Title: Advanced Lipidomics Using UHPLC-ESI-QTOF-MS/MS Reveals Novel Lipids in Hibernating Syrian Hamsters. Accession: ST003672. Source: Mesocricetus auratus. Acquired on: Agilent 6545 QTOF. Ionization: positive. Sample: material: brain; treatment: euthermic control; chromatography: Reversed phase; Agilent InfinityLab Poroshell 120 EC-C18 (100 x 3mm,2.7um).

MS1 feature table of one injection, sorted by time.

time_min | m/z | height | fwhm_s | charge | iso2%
6.48 | 195.122 | 3.0e3 | 385 | - | -
6.50 | 601.519 | 1.7e3 | 8 | 1 | -
6.50 | 230.957 | 9.9e2 | 65 | - | -
6.52 | 689.558 | 1.5e3 | 7 | 1 | 37
6.52 | 977.473 | 1.1e3 | 13 | 2 | -
6.52 | 178.123 | 1.0e3 | 26 | - | -
6.52 | 793.557 | 8.8e2 | 7 | - | -
6.52 | 788.522 | 8.3e2 | 14 | - | -
6.53 | 842.590 | 3.5e3 | 8 | 1 | 19
6.53 | 955.490 | 1.8e3 | 8 | 2 | -
6.53 | 966.483 | 1.4e3 | 14 | 2 | -
6.53 | 1209.782 | 1.2e3 | 8 | 1 | -
6.53 | 1231.763 | 1.1e3 | 7 | 1 | -
6.55 | 657.234 | 3.8e3 | 7 | 1 | -
6.55 | 812.523 | 3.7e3 | 7 | 1 | 17
6.55 | 763.596 | 1.0e3 | 8 | - | -
6.55 | 339.289 | 9.3e2 | 10 | - | -
6.57 | 184.170 | 1.5e3 | 207 | - | -
6.57 | 761.514 | 7.6e2 | 20 | - | -
6.58 | 698.499 | 1.2e3 | 6 | 1 | -
6.58 | 832.509 | 1.0e3 | 22 | - | -
6.58 | 692.524 | 9.3e2 | 8 | - | -
6.60 | 739.522 | 5.0e3 | 10 | 1 | 15
6.60 | 810.528 | 2.8e3 | 21 | 1 | -
6.60 | 613.519 | 2.2e3 | 7 | 1 | -
6.60 | 782.535 | 1.9e3 | 6 | 1 | -
6.60 | 276.144 | 1.8e3 | 270 | - | -
6.60 | 659.516 | 1.4e3 | 13 | 1 | -
6.60 | 800.544 | 1.1e3 | 8 | 1 | -
6.60 | 822.527 | 1.0e3 | 8 | 1 | -
6.60 | 895.529 | 9.5e2 | 6 | - | -
6.62 | 770.613 | 9.7e2 | 9 | 1 | -
6.62 | 888.621 | 8.2e2 | 9 | 1 | -
6.62 | 1040.471 | 8.1e2 | 7 | 1 | -
6.63 | 852.524 | 7.2e3 | 6 | 1 | 19
6.63 | 808.559 | 6.6e3 | 8 | 1 | -
6.63 | 710.592 | 6.0e3 | 7 | 1 | 17
6.63 | 934.526 | 1.9e3 | 8 | 1 | 22
6.63 | 685.530 | 1.6e3 | 7 | 1 | -
6.63 | 685.571 | 1.1e3 | 19 | 1 | -
6.63 | 848.590 | 8.6e2 | 5 | - | -
6.65 | 600.470 | 1.6e3 | 71 | - | -
6.67 | 804.553 | 2.9e3 | 8 | 1 | -
6.68 | 443.399 | 2.9e3 | 6 | - | -
6.70 | 738.506 | 4.9e3 | 7 | - | -
6.70 | 802.595 | 2.4e3 | 10 | 1 | -
6.70 | 826.594 | 1.7e3 | 8 | 1 | 28
6.72 | 866.591 | 1.1e3 | 8 | 1 | -
6.73 | 792.565 | 1.7e3 | 20 | 1 | -
6.75 | 178.125 | 1.1e3 | 21 | - | -
6.77 | 241.003 | 1.5e3 | 179 | - | -
6.78 | 788.523 | 3.3e3 | 8 | 1 | -
6.80 | 833.514 | 1.7e3 | 8 | - | -
6.80 | 770.567 | 7.5e2 | 10 | 1 | -
6.82 | 551.503 | 5.2e3 | 7 | 1 | 10
6.82 | 766.537 | 2.3e3 | 8 | 1 | -
6.82 | 718.538 | 1.9e3 | 12 | 1 | -
6.82 | 824.542 | 1.7e3 | 7 | 1 | -
6.82 | 855.496 | 1.1e3 | 8 | - | -
6.82 | 746.613 | 1.1e3 | 5 | - | -
6.83 | 762.507 | 2.2e3 | 7 | 1 | -
6.85 | 824.579 | 1.5e3 | 8 | 1 | -
6.87 | 806.569 | 7.1e3 | 7 | 1 | 18
6.87 | 104.992 | 1.1e3 | 172 | - | -
6.88 | 627.534 | 1.2e3 | 8 | - | -
6.88 | 198.993 | 1.2e3 | 63 | - | -
6.90 | 128.954 | 5.6e3 | 339 | - | -
6.90 | 190.942 | 2.2e3 | 218 | - | -
6.90 | 862.626 | 9.3e2 | 9 | 1 | -
6.93 | 880.585 | 9.6e2 | 8 | 1 | -
6.95 | 468.441 | 8.4e2 | 8 | - | -
6.96 | 859.530 | 5.1e3 | 9 | 1 | 17
6.96 | 881.512 | 2.9e3 | 10 | 1 | 18
6.96 | 164.128 | 1.7e3 | 167 | - | -
6.98 | 790.537 | 1.4e3 | 7 | 1 | -
6.98 | 782.534 | 1.4e3 | 8 | 1 | -
7.00 | 651.535 | 5.8e3 | 8 | 1 | 17
7.00 | 933.546 | 3.0e3 | 6 | 1 | 18
7.00 | 911.563 | 3.0e3 | 7 | 1 | 20
7.00 | 928.590 | 1.7e3 | 6 | 1 | -
7.00 | 955.527 | 1.5e3 | 8 | 1 | -
7.00 | 333.334 | 9.7e2 | 211 | - | -
7.01 | 768.553 | 1.8e3 | 9 | 1 | -
7.01 | 850.604 | 1.3e3 | 9 | 1 | -
7.01 | 385.378 | 1.3e3 | 139 | - | -
7.03 | 198.185 | 1.7e3 | 187 | - | -
7.03 | 764.522 | 1.6e3 | 9 | 1 | -
7.03 | 695.592 | 7.6e2 | 12 | - | -
7.05 | 772.549 | 1.1e3 | 11 | 1 | -
7.05 | 116.144 | 9.6e2 | 212 | - | -
7.08 | 730.619 | 5.6e3 | 7 | 1 | 12
7.08 | 752.600 | 2.3e3 | 7 | 1 | 24
7.10 | 551.503 | 4.7e3 | 7 | 1 | 11
7.10 | 730.536 | 2.1e3 | 19 | 1 | -
7.10 | 854.540 | 1.5e3 | 7 | 1 | -
7.10 | 667.561 | 1.3e3 | 18 | 1 | -
7.10 | 810.572 | 1.2e3 | 8 | 1 | 41
7.10 | 745.499 | 1.1e3 | 8 | 1 | -
7.11 | 644.494 | 1.9e3 | 15 | 1 | -
7.11 | 806.532 | 1.3e3 | 8 | - | -
